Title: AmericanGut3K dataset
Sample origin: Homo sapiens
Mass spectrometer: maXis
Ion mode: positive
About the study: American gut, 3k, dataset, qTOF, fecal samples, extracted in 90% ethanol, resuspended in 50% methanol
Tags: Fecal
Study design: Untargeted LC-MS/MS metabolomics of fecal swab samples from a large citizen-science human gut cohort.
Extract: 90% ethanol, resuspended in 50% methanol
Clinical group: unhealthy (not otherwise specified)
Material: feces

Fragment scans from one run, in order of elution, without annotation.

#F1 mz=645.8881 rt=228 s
[89.0607, 51], [133.0876, 48], [144.0803, 19], [177.1123, 22], [221.1382, 12], [551.3072, 13], [634.9001, 21], [635.3936, 31], [637.3655, 25], [637.8707, 20], [643.4044, 30], [643.9105, 19], [644.0124, 18], [645.8842, 100]

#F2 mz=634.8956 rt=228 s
[89.0602, 100], [131.0737, 16], [133.0860, 60], [155.1010, 17], [166.0901, 28], [177.1098, 48], [188.1028, 15], [221.1367, 52], [232.1276, 15], [244.1534, 16], [254.1493, 18], [265.1687, 15], [633.3458, 60], [634.8888, 22]

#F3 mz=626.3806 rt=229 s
[89.0598, 23], [133.0859, 33], [155.0985, 5], [177.1124, 16], [199.1255, 8], [221.1372, 12], [243.1536, 8], [265.1648, 7], [309.1924, 4], [393.9666, 4], [541.0119, 9], [622.0192, 6], [623.0305, 100], [624.0325, 26]

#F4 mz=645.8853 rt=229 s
[89.0602, 36], [133.0857, 69], [144.0790, 18], [177.1141, 47], [210.1174, 12], [232.1285, 12], [385.1949, 12], [634.9019, 24], [637.3761, 50], [637.8732, 32], [643.4061, 45], [643.9097, 34], [644.0146, 15], [645.8846, 100]

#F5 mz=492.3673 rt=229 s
[128.0700, 16], [474.3582, 100], [475.3585, 53], [476.3687, 7], [492.3707, 9]

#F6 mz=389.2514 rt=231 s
[155.0885, 2], [167.0742, 3], [168.0816, 3], [198.0692, 3], [212.0828, 3], [233.1793, 3], [253.1188, 3], [257.0807, 23], [258.0866, 7], [327.1177, 2], [347.0269, 3], [372.1805, 4], [387.2036, 3], [389.2509, 100]

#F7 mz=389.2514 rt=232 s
[145.1003, 2], [147.1124, 2], [149.1314, 2], [151.1372, 2], [154.0815, 2], [187.0897, 2], [195.1014, 2], [227.0697, 6], [257.0792, 14], [306.1170, 2], [321.1762, 2], [342.9900, 2], [387.1299, 2], [389.2515, 100]

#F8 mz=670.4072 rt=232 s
[80.0572, 27], [89.0600, 80], [90.0636, 41], [133.0854, 80], [177.1113, 48], [190.1185, 27], [199.1217, 26], [221.1421, 55], [243.1520, 54], [254.1386, 26], [659.3939, 28], [667.9044, 100], [668.3996, 35], [668.8928, 27]

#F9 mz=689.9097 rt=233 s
[89.0600, 100], [133.0865, 64], [177.1118, 63], [188.1033, 17], [192.0849, 19], [197.1216, 17], [199.1227, 22], [222.1422, 20], [313.0212, 19], [516.3221, 20], [679.4121, 26], [687.4248, 47], [687.9521, 19], [689.9027, 87]

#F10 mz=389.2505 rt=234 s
[119.1073, 3], [125.1000, 3], [135.0806, 5], [156.0646, 5], [189.0361, 4], [196.0857, 4], [200.1335, 4], [257.0847, 3], [271.9290, 3], [371.2204, 5], [373.2284, 3], [387.1862, 4], [387.2399, 17], [389.2519, 100]

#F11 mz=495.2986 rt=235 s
[89.0613, 22], [133.0869, 30], [166.0892, 12], [175.0880, 12], [177.1152, 31], [210.1190, 9], [276.1504, 11], [396.3251, 62], [414.3371, 100], [415.3389, 44], [474.3642, 21], [476.3644, 9], [493.3680, 9], [495.2952, 40]

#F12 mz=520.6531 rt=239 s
[80.0556, 39], [87.0459, 16], [89.0595, 74], [102.0476, 13], [102.0704, 11], [124.0826, 37], [133.0882, 100], [146.0948, 17], [155.1008, 18], [177.1087, 42], [199.1332, 25], [221.1413, 28], [232.1302, 17], [235.8151, 14]

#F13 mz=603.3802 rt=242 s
[133.0882, 7], [177.1143, 6], [197.1180, 7], [215.1279, 100], [216.1322, 9], [259.1531, 12], [303.1778, 7], [567.3410, 16], [568.3292, 4], [585.3458, 12], [586.3483, 5], [603.3733, 23]

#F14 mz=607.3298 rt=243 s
[89.0592, 2], [115.0741, 1], [180.0999, 2], [189.0270, 2], [205.1015, 1], [215.1283, 3], [216.1318, 3], [301.1643, 3], [303.1602, 1], [551.3784, 1], [587.3480, 2], [604.3771, 4], [605.3821, 2], [607.3288, 100]

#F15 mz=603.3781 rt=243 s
[89.0610, 13], [133.0881, 23], [134.0928, 9], [198.1239, 7], [215.1275, 100], [216.1325, 15], [259.1537, 14], [301.1579, 6], [303.1750, 6], [430.8312, 7], [567.3336, 17], [585.3524, 15], [601.3294, 7], [603.3828, 26]

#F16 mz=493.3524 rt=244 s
[171.1142, 7], [179.1083, 7], [191.1074, 13], [201.1188, 7], [209.1585, 8], [267.1775, 9], [285.1842, 10], [303.1965, 12], [409.1926, 7], [472.3449, 47], [473.3427, 22], [474.3507, 10], [491.3306, 8], [493.3534, 100]

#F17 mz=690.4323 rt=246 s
[133.0850, 11], [172.1074, 8], [177.1112, 10], [215.1285, 100], [216.1302, 14], [217.1281, 7], [259.1553, 21], [260.1606, 8], [347.2119, 8], [655.3920, 10], [657.3997, 8], [673.4114, 14], [674.4026, 12], [690.4276, 74]

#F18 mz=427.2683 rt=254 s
[117.0908, 8], [133.0854, 7], [175.1344, 19], [215.1342, 10], [254.1507, 5], [341.0653, 5], [365.1577, 8], [394.4837, 6], [425.1792, 100], [425.2271, 16], [425.2839, 5], [425.3103, 8], [425.7228, 5], [427.2679, 40]

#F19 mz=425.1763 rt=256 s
[93.0564, 11], [131.0696, 12], [133.0954, 15], [175.1372, 22], [189.1188, 11], [207.1391, 12], [233.1729, 24], [255.1166, 12], [305.1377, 34], [317.0568, 12], [338.9731, 11], [363.1098, 11], [365.1627, 31], [425.1787, 100]

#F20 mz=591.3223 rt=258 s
[199.1298, 16], [285.1617, 8], [299.1396, 30], [387.1036, 8], [421.2188, 9], [453.1452, 9], [466.2328, 26], [467.2316, 26], [501.2938, 8], [573.3259, 9], [588.3599, 24], [588.8506, 9], [589.3152, 19], [591.3282, 100]

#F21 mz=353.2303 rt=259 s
[106.0164, 3], [216.0809, 3], [234.1333, 3], [248.2102, 3], [253.1371, 3], [291.1876, 5], [305.1299, 4], [306.1306, 4], [333.2174, 3], [336.2061, 3], [351.1836, 5], [351.2555, 3], [351.3003, 4], [353.2317, 100]

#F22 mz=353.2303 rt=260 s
[81.0712, 3], [133.0982, 4], [151.0809, 3], [185.0310, 4], [211.1383, 3], [229.1526, 3], [236.1229, 3], [266.9410, 3], [269.1112, 3], [270.2127, 3], [280.9784, 3], [305.1233, 5], [337.2477, 3], [353.2287, 100]

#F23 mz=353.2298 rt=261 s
[95.0420, 3], [131.0932, 3], [133.0828, 4], [151.0722, 5], [151.1142, 5], [198.1005, 4], [271.0677, 4], [281.1476, 5], [289.1411, 3], [291.2162, 4], [293.1359, 8], [340.1657, 4], [351.1346, 5], [353.2292, 100]

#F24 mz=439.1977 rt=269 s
[115.0538, 7], [135.0869, 7], [165.0891, 6], [179.1081, 7], [211.0191, 6], [215.0979, 7], [319.1559, 17], [321.1426, 6], [377.1599, 9], [379.1739, 26], [381.1870, 11], [437.1720, 16], [437.2402, 7], [439.1922, 100]

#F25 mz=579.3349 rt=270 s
[89.0596, 9], [95.0843, 6], [133.0858, 6], [133.9712, 7], [151.0976, 7], [153.0318, 6], [177.1130, 13], [197.9991, 6], [210.1139, 7], [257.0951, 7], [323.1887, 9], [351.0849, 6], [411.6718, 8], [579.3341, 100]

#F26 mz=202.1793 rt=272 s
[125.1335, 5], [143.9832, 6], [156.9830, 8], [174.1879, 21], [202.1764, 100]

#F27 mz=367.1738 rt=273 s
[85.0258, 8], [93.0683, 8], [105.0733, 7], [129.1016, 9], [167.1379, 10], [179.0061, 8], [182.0919, 9], [263.1043, 9], [290.1856, 8], [307.1513, 50], [309.1660, 8], [315.9767, 9], [363.1774, 8], [367.1745, 100]

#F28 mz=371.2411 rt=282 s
[166.1348, 10], [177.1255, 15], [225.9342, 10], [233.1530, 11], [237.1526, 12], [243.9350, 10], [251.1997, 9], [264.7810, 12], [283.1644, 10], [327.1198, 10], [331.2054, 10], [352.1290, 13], [369.1952, 27], [371.2455, 100]

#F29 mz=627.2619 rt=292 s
[142.0949, 18], [155.0080, 12], [161.9938, 11], [167.9427, 11], [303.9396, 11], [457.9567, 12], [496.3180, 12], [505.1530, 16], [589.2227, 14], [624.0302, 100], [624.3198, 14], [625.0404, 25], [625.2570, 14], [627.2592, 68]

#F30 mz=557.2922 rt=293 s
[89.0643, 5], [160.0562, 6], [168.0361, 6], [193.1258, 7], [199.1510, 8], [233.0704, 6], [391.1419, 5], [409.2325, 9], [437.3095, 6], [541.4006, 6], [554.3243, 6], [555.2646, 9], [555.3126, 10], [557.2957, 100]

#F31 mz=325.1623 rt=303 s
[98.9859, 7], [109.0258, 4], [163.1430, 3], [166.0955, 3], [171.0140, 4], [177.1172, 4], [209.0792, 3], [265.1400, 14], [299.1858, 4], [303.1172, 3], [307.2451, 3], [323.1550, 7], [323.1870, 14], [325.1606, 100]

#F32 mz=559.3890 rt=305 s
[89.0603, 6], [133.0856, 6], [171.1383, 100], [172.1413, 10], [541.3588, 19], [542.3637, 6], [559.3922, 10]

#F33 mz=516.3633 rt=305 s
[133.0879, 5], [171.1383, 100], [172.1414, 11], [497.3318, 23], [498.3343, 4], [514.3583, 26]

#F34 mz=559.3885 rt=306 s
[89.0600, 5], [133.0865, 6], [171.1384, 100], [172.1420, 9], [541.3575, 19], [542.3618, 7], [559.3870, 10]

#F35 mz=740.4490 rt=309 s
[171.1379, 3], [595.3300, 5], [740.4491, 100]

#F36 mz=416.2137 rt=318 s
[119.0856, 100], [120.0876, 11], [135.0800, 18], [136.0843, 6], [281.1387, 4], [416.2141, 4]

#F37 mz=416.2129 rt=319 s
[117.0744, 4], [119.0867, 100], [120.0903, 11], [129.0548, 4], [135.0831, 21], [271.2054, 4], [398.3112, 6], [414.1600, 4]

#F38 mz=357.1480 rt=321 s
[83.0489, 6], [91.0548, 11], [155.0602, 7], [175.1049, 8], [203.1206, 10], [211.2109, 8], [223.1695, 6], [279.2104, 8], [295.1870, 7], [337.2486, 7], [339.2435, 6], [353.1665, 8], [355.2604, 14], [357.1464, 100]

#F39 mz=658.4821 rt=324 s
[89.0599, 16], [117.0897, 71], [157.1030, 18], [175.1323, 100], [176.1357, 18], [178.0600, 13], [233.1754, 52], [234.1667, 14], [255.2235, 13], [292.2401, 16], [415.2155, 15], [655.3077, 15], [655.3273, 18], [656.3402, 16]

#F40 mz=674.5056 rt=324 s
[115.0777, 20], [117.0924, 63], [131.0636, 28], [204.0866, 20], [327.2840, 22], [343.1310, 22], [357.1447, 45], [358.1451, 25], [359.1345, 24], [595.8774, 22], [657.4726, 33], [671.7192, 24], [672.4537, 28], [674.5131, 100]

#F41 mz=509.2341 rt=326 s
[142.0211, 52], [144.0921, 48], [148.0647, 61], [193.0491, 43], [249.1040, 41], [249.1811, 51], [249.2273, 72], [269.2053, 72], [303.2373, 41], [329.1753, 100], [337.2784, 48], [430.2440, 45], [449.2200, 43], [451.2243, 43]

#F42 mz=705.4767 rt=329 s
[175.1486, 5], [195.1369, 6], [243.2150, 5], [261.1849, 5], [357.1459, 4], [357.2800, 100], [358.2825, 22], [373.2717, 6], [375.2878, 11], [376.2953, 5]

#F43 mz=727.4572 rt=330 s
[225.1655, 6], [285.1859, 5], [333.2006, 6], [358.2759, 6], [413.2710, 18], [414.2729, 7], [415.2829, 100], [416.2825, 37], [417.2911, 8], [433.2902, 7], [665.3215, 7], [667.2969, 8], [668.3015, 8], [725.3365, 16]

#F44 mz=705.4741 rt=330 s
[169.1030, 7], [193.1187, 7], [225.1612, 11], [227.1838, 9], [263.2047, 9], [285.1903, 7], [337.2538, 20], [355.2627, 71], [356.2748, 7], [357.2790, 100], [358.2843, 27], [373.2734, 41], [374.2769, 12], [375.2938, 9]

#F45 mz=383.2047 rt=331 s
[97.0666, 6], [133.0988, 5], [161.1333, 6], [173.0837, 6], [175.1479, 4], [185.1134, 4], [217.1866, 4], [246.1451, 5], [265.1780, 4], [323.1982, 6], [341.2205, 4], [365.3256, 6], [368.2613, 5], [383.2054, 100]

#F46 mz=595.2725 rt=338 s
[117.0726, 9], [157.1005, 8], [174.0818, 7], [178.1185, 8], [213.1650, 9], [269.2156, 7], [273.1881, 11], [356.1895, 8], [415.2019, 16], [475.2331, 10], [535.2494, 12], [536.2602, 9], [592.4178, 10], [595.2693, 100]

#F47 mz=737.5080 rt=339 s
[218.1951, 2], [223.1211, 2], [297.1872, 4], [340.2778, 2], [357.2019, 2], [572.8209, 3], [579.9738, 2], [623.3837, 2], [659.3498, 2], [659.3953, 2], [734.5569, 4], [735.3480, 2], [735.4896, 3], [737.5012, 100]

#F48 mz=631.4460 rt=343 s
[89.0606, 5], [133.0864, 7], [199.1700, 100], [200.1739, 14], [613.4183, 11], [614.4160, 5], [631.4468, 16]

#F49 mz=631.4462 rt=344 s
[89.0595, 6], [133.0857, 6], [199.1696, 100], [200.1734, 12], [613.4146, 9], [631.4458, 14]

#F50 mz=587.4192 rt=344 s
[133.0857, 5], [199.1693, 100], [200.1738, 15], [569.3901, 17], [587.4194, 10]

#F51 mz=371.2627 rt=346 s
[95.0866, 7], [121.0649, 100], [122.0701, 7], [135.0797, 7], [147.0774, 20], [161.0967, 10], [175.1119, 7], [201.1669, 8], [237.1873, 7], [249.1810, 10], [263.2016, 8], [335.2354, 14], [346.2122, 7], [353.2493, 16]

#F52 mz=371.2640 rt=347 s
[89.0253, 14], [109.0690, 12], [121.0641, 100], [147.0823, 59], [161.0965, 17], [173.0945, 16], [201.1608, 15], [220.1745, 16], [240.1185, 13], [249.1857, 28], [329.2063, 12], [335.2352, 26], [336.2483, 15], [353.2476, 53]

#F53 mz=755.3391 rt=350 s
[171.1193, 9], [183.1175, 11], [211.1429, 7], [313.2131, 12], [513.2831, 13], [574.3119, 7], [575.2878, 12], [633.3223, 15], [635.3112, 16], [693.3534, 21], [695.3398, 18], [696.3323, 12], [753.3716, 70], [755.3464, 100]

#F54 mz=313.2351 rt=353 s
[95.0878, 5], [141.1255, 8], [169.1254, 7], [170.9905, 5], [185.0181, 5], [200.1579, 4], [252.1182, 5], [279.2245, 10], [280.2341, 5], [293.2151, 7], [297.2401, 6], [311.1461, 6], [311.2194, 7], [313.2350, 100]

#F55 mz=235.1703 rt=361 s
[210.9524, 5], [232.1410, 6], [235.1723, 100]

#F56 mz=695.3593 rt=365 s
[133.0868, 11], [145.1030, 8], [177.1118, 11], [455.2771, 9], [505.7997, 7], [575.3403, 14], [577.2985, 11], [635.3409, 11], [637.3206, 17], [637.3586, 12], [638.3262, 9], [693.3591, 11], [693.4502, 13], [695.3597, 100]

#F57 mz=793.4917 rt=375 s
[89.0606, 17], [133.0865, 26], [177.1128, 15], [199.1233, 6], [221.1389, 10], [265.1653, 5], [291.2335, 9], [782.4892, 7], [782.9857, 5], [789.5175, 7], [790.0258, 6], [790.5421, 6], [790.9963, 99], [791.4987, 100]

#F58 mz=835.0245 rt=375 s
[89.0606, 31], [102.0675, 6], [117.0904, 8], [133.0858, 21], [177.1124, 27], [221.1360, 10], [227.2018, 100], [228.2056, 13], [247.2064, 9], [291.2324, 13], [451.2337, 6], [832.5436, 45], [833.0511, 36], [835.0228, 75]

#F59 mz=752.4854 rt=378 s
[89.0602, 1], [227.2017, 2], [228.2043, 2], [551.3044, 3], [749.4505, 5], [749.9518, 5], [750.4547, 2], [752.4860, 100]

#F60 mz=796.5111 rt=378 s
[227.2003, 2], [228.2026, 3], [595.3297, 2], [792.5635, 3], [793.4785, 4], [793.9779, 3], [794.4838, 2], [796.5121, 100]

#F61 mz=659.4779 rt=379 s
[89.0599, 7], [133.0861, 8], [227.2008, 100], [228.2042, 16], [641.4464, 11], [642.4480, 4], [659.4781, 17]

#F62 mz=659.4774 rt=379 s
[89.0602, 5], [133.0862, 7], [177.1123, 4], [227.2010, 100], [228.2048, 16], [641.4479, 16], [642.4505, 6], [659.4777, 28]

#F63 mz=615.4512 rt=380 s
[89.0604, 5], [133.0863, 6], [227.2009, 100], [228.2042, 15], [597.4214, 11], [615.4512, 12]

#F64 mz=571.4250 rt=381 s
[133.0859, 5], [227.2011, 100], [228.2042, 16], [553.3955, 15], [554.3990, 5], [571.4258, 9]

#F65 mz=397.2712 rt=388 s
[133.0866, 4], [135.1232, 2], [137.0555, 2], [181.1484, 2], [201.1681, 2], [205.1913, 2], [209.1162, 2], [224.1304, 2], [257.1060, 2], [271.1491, 3], [326.2708, 2], [378.2937, 2], [394.7291, 3], [397.2725, 100]

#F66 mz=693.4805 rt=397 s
[87.0464, 5], [89.0614, 11], [131.0860, 4], [259.2054, 5], [295.1740, 4], [303.2323, 7], [321.2445, 5], [325.2793, 7], [341.2097, 4], [517.3133, 10], [540.8658, 5], [691.4182, 7], [691.4601, 6], [693.4775, 100]

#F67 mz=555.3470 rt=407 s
[133.0862, 10], [166.0921, 12], [177.1148, 8], [227.2004, 100], [228.2056, 16], [229.2043, 9], [255.2339, 37], [257.2287, 16], [433.2892, 9], [437.3282, 9], [552.8789, 7], [553.3188, 20], [553.3778, 15], [555.3467, 85]

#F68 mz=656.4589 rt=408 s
[87.0451, 11], [124.1174, 4], [133.0862, 6], [134.0955, 5], [173.1505, 5], [177.1139, 4], [190.1212, 4], [227.2017, 100], [228.2064, 15], [276.1547, 4], [652.7429, 5], [653.3461, 9], [653.4165, 8], [656.4537, 57]

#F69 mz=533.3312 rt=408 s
[87.0445, 4], [89.0615, 4], [133.0915, 6], [227.2021, 8], [255.0610, 4], [255.2325, 46], [256.2369, 11], [333.1880, 7], [522.3439, 5], [522.8454, 5], [530.8545, 6], [531.3073, 6], [531.3777, 59], [533.3318, 100]

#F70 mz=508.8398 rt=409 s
[89.0585, 10], [133.0858, 12], [227.2017, 49], [232.1265, 5], [255.2326, 100], [256.2335, 19], [331.2666, 6], [388.2546, 5], [447.2731, 9], [500.3354, 6], [500.8238, 7], [506.3084, 6], [507.2924, 15], [508.8419, 6]

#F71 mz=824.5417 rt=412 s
[255.2324, 4], [256.2347, 2], [595.3272, 2], [820.5806, 1], [824.5421, 100]

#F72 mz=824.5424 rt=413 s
[133.0852, 2], [255.2321, 3], [256.2350, 3], [595.3361, 3], [596.3235, 1], [820.5919, 2], [824.5433, 100]

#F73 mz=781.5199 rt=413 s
[779.5133, 100], [781.5195, 11]

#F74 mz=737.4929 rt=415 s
[735.4868, 100], [737.4932, 11]

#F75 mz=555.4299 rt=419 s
[255.2321, 100], [256.2358, 19], [537.3989, 13], [538.4043, 5], [555.4283, 7]

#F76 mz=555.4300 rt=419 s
[255.2320, 100], [256.2351, 18], [537.4001, 19], [538.4016, 5], [555.4302, 6]

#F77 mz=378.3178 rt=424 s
[89.0596, 6], [180.0649, 10], [195.1196, 13], [217.0718, 9], [227.2025, 6], [255.2314, 100], [256.2386, 23], [285.2106, 10], [314.3088, 6], [361.2942, 11], [376.3151, 5]

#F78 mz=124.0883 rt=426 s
[107.0594, 2], [124.0867, 100]

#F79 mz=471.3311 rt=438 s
[95.0874, 4], [96.9889, 3], [103.0784, 4], [120.9675, 4], [125.0950, 3], [135.1153, 4], [191.1789, 3], [219.1832, 5], [231.2057, 4], [247.1622, 6], [286.7328, 4], [450.3575, 3], [471.3294, 100]

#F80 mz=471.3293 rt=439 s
[86.0966, 4], [95.0855, 8], [149.1311, 6], [195.1148, 14], [219.1322, 7], [265.1778, 11], [297.2488, 8], [307.2627, 5], [316.0728, 8], [317.0914, 6], [325.0858, 7], [435.3230, 5], [469.3043, 9], [471.3267, 100]

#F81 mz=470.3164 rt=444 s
[97.0681, 5], [133.0869, 12], [239.2368, 4], [241.1299, 6], [255.1534, 5], [283.2643, 100], [284.2631, 16], [289.2950, 5], [338.1932, 5], [351.2019, 4], [467.2906, 4], [467.3681, 6], [468.5433, 6], [470.3147, 11]

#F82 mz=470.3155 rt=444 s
[79.0557, 6], [89.0602, 9], [95.0891, 5], [133.0865, 5], [144.0791, 5], [232.1311, 6], [239.2395, 10], [269.2140, 6], [283.2209, 5], [283.2628, 100], [284.2646, 31], [329.7385, 6], [456.3308, 6], [467.5393, 16]

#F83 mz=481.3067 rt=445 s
[85.0678, 3], [133.0795, 2], [144.0775, 2], [177.1149, 2], [181.0875, 3], [283.2610, 21], [284.2657, 7], [350.1172, 3], [355.9624, 3], [459.5154, 3], [478.3204, 3], [479.2638, 2], [479.3495, 6], [481.3073, 100]

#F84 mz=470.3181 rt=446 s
[98.1040, 9], [133.0874, 13], [145.1034, 10], [163.1465, 10], [188.0695, 14], [193.0787, 13], [239.2384, 10], [264.9608, 14], [283.2614, 100], [284.2580, 14], [289.2622, 10], [351.2219, 12], [452.2831, 10], [467.5385, 26]

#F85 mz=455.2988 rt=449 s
[137.1310, 7], [148.0812, 7], [185.0922, 7], [193.0393, 6], [203.1773, 5], [227.0950, 7], [289.1596, 8], [314.0132, 11], [322.3094, 7], [353.3153, 5], [413.2562, 5], [436.3841, 8], [452.5271, 15], [455.2975, 100]

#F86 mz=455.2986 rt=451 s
[124.9083, 10], [151.1492, 8], [153.1656, 16], [189.1594, 13], [191.0949, 9], [253.2955, 9], [257.2369, 9], [259.1324, 11], [276.2077, 11], [437.2820, 10], [439.3267, 11], [452.5219, 12], [453.5285, 7], [455.3006, 100]

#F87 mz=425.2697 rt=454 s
[115.0764, 100], [141.0939, 53], [149.1311, 65], [165.0928, 45], [187.1149, 88], [193.0170, 55], [197.1290, 50], [324.3248, 92], [423.3144, 48]

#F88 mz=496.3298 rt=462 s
[89.0663, 9], [118.0940, 7], [144.0769, 6], [166.0896, 6], [175.0984, 6], [175.1497, 8], [210.1098, 11], [301.2390, 6], [376.1919, 6], [435.3112, 7], [493.2835, 6], [494.3613, 6], [494.5619, 10], [496.3283, 100]

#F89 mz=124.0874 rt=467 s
[123.0925, 12], [124.0388, 3], [124.0870, 100]

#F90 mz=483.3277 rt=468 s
[139.1151, 4], [154.0647, 5], [168.7973, 4], [169.1895, 4], [228.0566, 4], [384.8112, 6], [441.2303, 5], [481.3515, 100], [483.3289, 68]

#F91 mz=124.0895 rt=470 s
[83.0593, 2], [84.0564, 2], [107.0496, 2], [124.0873, 100]
